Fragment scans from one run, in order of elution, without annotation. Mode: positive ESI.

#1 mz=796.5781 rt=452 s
abundant (> 20 %): [86.097, 184.073]
less abundant (5–20 %): [125.000]

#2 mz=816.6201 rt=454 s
abundant (> 20 %): [184.073]
less abundant (5–20 %): [86.097, 125.000, 758.569, 759.572]

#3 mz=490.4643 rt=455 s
abundant (> 20 %): [57.071, 280.263, 328.256]
less abundant (5–20 %): [58.074, 127.112, 128.115, 281.267, 327.253, 329.259, 490.463]
low abundance (≤ 5 %): [67.055, 98.061, 109.101]

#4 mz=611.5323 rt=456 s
abundant (> 20 %): [280.263, 490.462]
less abundant (5–20 %): [281.267, 491.466]

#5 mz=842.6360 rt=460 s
abundant (> 20 %): [184.073, 784.585]
less abundant (5–20 %): [86.097, 125.000, 785.586]

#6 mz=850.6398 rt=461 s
abundant (> 20 %): [184.073]
less abundant (5–20 %): [86.097, 125.000, 792.590, 793.593]

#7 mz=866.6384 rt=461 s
abundant (> 20 %): [184.073]
less abundant (5–20 %): [86.097, 125.000, 808.585, 809.587]

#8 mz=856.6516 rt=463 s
abundant (> 20 %): [184.073]
less abundant (5–20 %): [86.097, 125.000, 544.340]
low abundance (≤ 5 %): [146.982, 766.575]

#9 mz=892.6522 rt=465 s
abundant (> 20 %): [184.073, 834.600]
less abundant (5–20 %): [86.097, 125.000, 835.603]

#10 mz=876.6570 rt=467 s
abundant (> 20 %): [184.073]
less abundant (5–20 %): [86.097, 125.000, 818.605, 819.608]

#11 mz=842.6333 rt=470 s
abundant (> 20 %): [184.073]
less abundant (5–20 %): [86.097, 125.000, 784.584, 785.588]

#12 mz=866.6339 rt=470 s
abundant (> 20 %): [184.073, 808.584]
less abundant (5–20 %): [86.097, 125.000, 809.588]

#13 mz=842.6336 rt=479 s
abundant (> 20 %): [184.073]
less abundant (5–20 %): [86.097, 125.000, 784.585, 785.590]

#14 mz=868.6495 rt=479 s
abundant (> 20 %): [184.073]
less abundant (5–20 %): [86.097, 125.000, 810.600, 811.603]

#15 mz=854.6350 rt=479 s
abundant (> 20 %): [184.073]
less abundant (5–20 %): [86.097, 125.000, 796.584]
low abundance (≤ 5 %): [797.588]

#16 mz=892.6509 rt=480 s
abundant (> 20 %): [184.073, 834.600]
less abundant (5–20 %): [86.097, 125.000, 835.603]

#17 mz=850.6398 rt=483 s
abundant (> 20 %): [184.073]
less abundant (5–20 %): [86.097, 125.000, 792.590]
low abundance (≤ 5 %): [793.593]

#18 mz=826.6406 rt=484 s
abundant (> 20 %): [184.073]
less abundant (5–20 %): [86.097, 125.000, 768.589, 769.593]

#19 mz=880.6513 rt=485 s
abundant (> 20 %): [184.073]
less abundant (5–20 %): [86.097, 125.000, 822.600, 823.605]

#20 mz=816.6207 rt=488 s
abundant (> 20 %): [86.097, 184.073]
less abundant (5–20 %): [125.000, 146.982, 758.569]
low abundance (≤ 5 %): [759.572]

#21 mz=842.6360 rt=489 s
abundant (> 20 %): [184.073]
less abundant (5–20 %): [86.097, 125.000, 784.584, 785.588]

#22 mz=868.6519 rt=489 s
abundant (> 20 %): [184.073]
less abundant (5–20 %): [86.097, 125.000, 810.600, 811.602]

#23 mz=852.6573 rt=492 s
abundant (> 20 %): [184.073]
less abundant (5–20 %): [86.097, 125.000, 794.606, 795.608]

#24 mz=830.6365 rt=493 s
abundant (> 20 %): [184.073]
less abundant (5–20 %): [86.097, 125.000, 772.585, 773.588]

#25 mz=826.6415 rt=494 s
abundant (> 20 %): [184.073]
less abundant (5–20 %): [86.097, 125.000, 768.590, 769.594]

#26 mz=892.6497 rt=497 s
abundant (> 20 %): [184.073, 834.600]
less abundant (5–20 %): [86.097, 125.000, 835.604]

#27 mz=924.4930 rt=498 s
abundant (> 20 %): [86.097, 146.982, 184.073, 673.515, 856.582]
less abundant (5–20 %): [125.000, 544.340, 674.519, 797.505, 857.587, 892.467]

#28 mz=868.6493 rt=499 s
abundant (> 20 %): [184.073, 810.600]
less abundant (5–20 %): [86.097, 125.000, 811.603]

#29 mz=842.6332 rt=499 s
abundant (> 20 %): [86.097, 184.073]
less abundant (5–20 %): [125.000, 784.585, 785.588]

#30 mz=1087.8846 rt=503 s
abundant (> 20 %): [334.250, 544.449]
less abundant (5–20 %): [335.254, 545.452]
low abundance (≤ 5 %): [95.086]

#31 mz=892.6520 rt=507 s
abundant (> 20 %): [184.073, 834.600]
less abundant (5–20 %): [86.097, 125.000, 835.603]

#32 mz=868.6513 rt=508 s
abundant (> 20 %): [184.073]
less abundant (5–20 %): [86.097, 125.000, 810.600, 811.605]

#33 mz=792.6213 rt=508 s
abundant (> 20 %): [184.073]
less abundant (5–20 %): [86.097, 125.000, 734.569, 735.572]

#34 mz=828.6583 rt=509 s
abundant (> 20 %): [184.073]
less abundant (5–20 %): [86.097, 125.000, 770.605, 771.608]

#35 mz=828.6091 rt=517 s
abundant (> 20 %): [184.073]
less abundant (5–20 %): [86.097, 125.000, 828.610]

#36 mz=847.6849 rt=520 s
abundant (> 20 %): [184.073]
less abundant (5–20 %): [86.097, 125.000, 760.586, 761.589]

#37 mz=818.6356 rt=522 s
abundant (> 20 %): [184.073]
less abundant (5–20 %): [86.097, 125.000, 760.585, 761.587]

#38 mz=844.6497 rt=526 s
abundant (> 20 %): [184.073]
less abundant (5–20 %): [86.097, 125.000, 786.600, 787.604]

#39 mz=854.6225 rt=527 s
abundant (> 20 %): [184.073]
less abundant (5–20 %): [86.097, 125.000, 854.627]

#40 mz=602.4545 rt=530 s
abundant (> 20 %): [526.439, 527.441]
less abundant (5–20 %): [252.232, 316.240, 392.256]
low abundance (≤ 5 %): [95.086]

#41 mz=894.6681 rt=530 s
abundant (> 20 %): [184.073]
less abundant (5–20 %): [86.097, 125.000, 836.616, 837.621]

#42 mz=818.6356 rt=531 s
abundant (> 20 %): [184.073]
less abundant (5–20 %): [86.097, 125.000, 760.584, 761.589]

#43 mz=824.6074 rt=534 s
abundant (> 20 %): [86.097, 184.073, 198.089]
less abundant (5–20 %): [125.000, 139.016, 185.077]
low abundance (≤ 5 %): [60.082]

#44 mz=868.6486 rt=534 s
abundant (> 20 %): [184.073]
less abundant (5–20 %): [86.097, 125.000, 810.601, 811.603]

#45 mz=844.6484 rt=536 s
abundant (> 20 %): [184.073]
less abundant (5–20 %): [86.097, 125.000, 786.600, 787.603]

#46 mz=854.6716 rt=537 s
abundant (> 20 %): [184.073]
less abundant (5–20 %): [86.097, 125.000, 796.621]
low abundance (≤ 5 %): [797.623]

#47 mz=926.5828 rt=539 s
abundant (> 20 %): [86.097, 146.982, 184.074, 675.532, 858.598, 859.604]
less abundant (5–20 %): [125.000, 546.355, 894.480]
low abundance (≤ 5 %): [676.534, 858.453]

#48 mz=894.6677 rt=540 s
abundant (> 20 %): [184.073, 836.616]
less abundant (5–20 %): [86.097, 125.000, 837.620]

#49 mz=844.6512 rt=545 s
abundant (> 20 %): [184.073]
less abundant (5–20 %): [86.097, 125.000, 786.600, 787.603]

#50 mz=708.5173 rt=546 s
abundant (> 20 %): [327.077, 383.141, 439.203, 495.266, 551.328, 607.391, 663.453, 664.456]
less abundant (5–20 %): [57.071, 440.207, 496.267, 552.332, 608.395, 708.508]

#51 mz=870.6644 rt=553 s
abundant (> 20 %): [184.073]
less abundant (5–20 %): [86.097, 125.000, 812.616, 813.621]
low abundance (≤ 5 %): [185.077]

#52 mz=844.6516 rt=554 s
abundant (> 20 %): [184.073]
less abundant (5–20 %): [86.097, 125.000, 786.600, 787.603]

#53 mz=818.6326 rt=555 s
abundant (> 20 %): [184.073]
less abundant (5–20 %): [86.097, 125.000, 760.585]
low abundance (≤ 5 %): [761.587]

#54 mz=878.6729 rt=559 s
abundant (> 20 %): [184.073]
less abundant (5–20 %): [86.097, 125.000, 820.621, 821.623]

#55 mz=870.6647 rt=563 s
abundant (> 20 %): [184.073]
less abundant (5–20 %): [86.097, 125.000, 812.621, 813.625]

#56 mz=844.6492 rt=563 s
abundant (> 20 %): [184.073]
less abundant (5–20 %): [86.097, 125.000, 786.601, 787.602]

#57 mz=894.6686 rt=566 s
abundant (> 20 %): [184.073]
less abundant (5–20 %): [86.097, 125.000, 836.616, 837.619]

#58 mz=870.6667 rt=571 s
abundant (> 20 %): [184.073, 812.616]
less abundant (5–20 %): [86.097, 125.000, 813.619]

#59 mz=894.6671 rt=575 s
abundant (> 20 %): [184.073, 836.616]
less abundant (5–20 %): [86.097, 125.000, 837.618]

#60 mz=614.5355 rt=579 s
abundant (> 20 %): [59.061, 88.113]

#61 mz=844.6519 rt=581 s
abundant (> 20 %): [184.073]
less abundant (5–20 %): [86.097, 125.000, 786.600, 787.602]

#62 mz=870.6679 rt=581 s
abundant (> 20 %): [184.073]
less abundant (5–20 %): [86.097, 125.000, 812.616]
low abundance (≤ 5 %): [813.619]

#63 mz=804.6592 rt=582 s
abundant (> 20 %): [184.073]
less abundant (5–20 %): [86.097, 125.000, 746.605]
low abundance (≤ 5 %): [747.607]

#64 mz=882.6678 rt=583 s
abundant (> 20 %): [184.073]
less abundant (5–20 %): [86.097, 125.000, 824.617, 825.619]

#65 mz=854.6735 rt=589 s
abundant (> 20 %): [184.073]
less abundant (5–20 %): [86.097, 125.000, 796.621]
low abundance (≤ 5 %): [797.624]

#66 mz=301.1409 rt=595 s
abundant (> 20 %): [301.141]
less abundant (5–20 %): [106.065]
low abundance (≤ 5 %): [90.098, 102.092, 136.089, 164.920]

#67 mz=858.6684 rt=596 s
abundant (> 20 %): [184.073]
less abundant (5–20 %): [86.097, 125.000, 800.616, 801.620]

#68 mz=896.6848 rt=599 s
abundant (> 20 %): [184.073, 838.632]
less abundant (5–20 %): [86.097, 125.000, 839.635]

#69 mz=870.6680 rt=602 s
abundant (> 20 %): [184.073]
less abundant (5–20 %): [86.097, 125.000, 812.617, 813.619]

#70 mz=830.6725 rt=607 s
abundant (> 20 %): [184.073]
less abundant (5–20 %): [86.097, 125.000, 772.621]
low abundance (≤ 5 %): [773.625]

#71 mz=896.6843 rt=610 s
abundant (> 20 %): [184.073, 838.632]
less abundant (5–20 %): [86.097, 125.000, 839.638]

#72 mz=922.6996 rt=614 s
abundant (> 20 %): [184.073, 864.647]
less abundant (5–20 %): [86.097, 125.000, 865.650]

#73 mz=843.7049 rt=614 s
abundant (> 20 %): [184.073]
less abundant (5–20 %): [86.097, 125.000, 785.655]

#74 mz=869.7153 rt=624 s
abundant (> 20 %): [184.073]
less abundant (5–20 %): [86.097, 125.000, 811.669]

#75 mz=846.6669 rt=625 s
abundant (> 20 %): [184.073]
less abundant (5–20 %): [86.097, 125.000, 788.615, 789.620]

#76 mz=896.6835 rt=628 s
abundant (> 20 %): [184.073, 838.632]
less abundant (5–20 %): [86.097, 125.000, 839.635]

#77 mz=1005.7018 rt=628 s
abundant (> 20 %): [184.073, 199.075, 219.174, 255.138, 311.201]
less abundant (5–20 %): [86.097, 256.142, 367.263, 413.267, 615.494]

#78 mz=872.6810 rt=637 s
abundant (> 20 %): [184.073]
less abundant (5–20 %): [86.097, 125.000, 814.631, 815.635]

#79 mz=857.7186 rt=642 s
abundant (> 20 %): [184.073]
less abundant (5–20 %): [86.097, 125.000, 799.667]
low abundance (≤ 5 %): [185.077]

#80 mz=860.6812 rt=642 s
abundant (> 20 %): [184.073]
less abundant (5–20 %): [86.097, 125.000, 802.631]
low abundance (≤ 5 %): [803.635]

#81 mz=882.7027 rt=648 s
abundant (> 20 %): [184.073]
less abundant (5–20 %): [86.097, 125.000, 824.651, 825.655]

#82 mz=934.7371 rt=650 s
abundant (> 20 %): [184.073, 876.683]
less abundant (5–20 %): [86.097, 125.000, 877.686]

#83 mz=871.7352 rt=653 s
abundant (> 20 %): [184.073]
less abundant (5–20 %): [86.097, 125.000, 813.684]

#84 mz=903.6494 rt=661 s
abundant (> 20 %): [86.097, 184.073, 652.599, 835.665]
less abundant (5–20 %): [125.000, 146.982, 185.077, 653.604, 776.589, 836.669]

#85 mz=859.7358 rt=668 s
abundant (> 20 %): [184.073]
less abundant (5–20 %): [86.097, 125.000, 801.684]
low abundance (≤ 5 %): [802.684]

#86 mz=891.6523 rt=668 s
abundant (> 20 %): [86.097, 146.982, 640.600, 764.592, 823.665, 824.668]
less abundant (5–20 %): [71.074, 184.073, 641.603, 765.596]

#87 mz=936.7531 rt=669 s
abundant (> 20 %): [184.073, 878.699]
less abundant (5–20 %): [86.097, 125.000, 879.702]

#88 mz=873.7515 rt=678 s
abundant (> 20 %): [184.073]
less abundant (5–20 %): [86.097, 125.000, 815.699]

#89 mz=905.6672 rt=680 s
abundant (> 20 %): [86.097, 146.982, 184.073, 654.616, 837.682, 838.684]
less abundant (5–20 %): [125.000, 185.077, 655.618, 778.608]
low abundance (≤ 5 %): [71.074, 95.086, 779.619]

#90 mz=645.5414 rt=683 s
abundant (> 20 %): [645.536]
low abundance (≤ 5 %): [50.014, 59.061, 95.086, 208.252, 339.287]

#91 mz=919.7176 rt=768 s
abundant (> 20 %): [88.113, 919.715]
less abundant (5–20 %): [89.116, 851.710]

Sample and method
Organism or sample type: Homo sapiens
Run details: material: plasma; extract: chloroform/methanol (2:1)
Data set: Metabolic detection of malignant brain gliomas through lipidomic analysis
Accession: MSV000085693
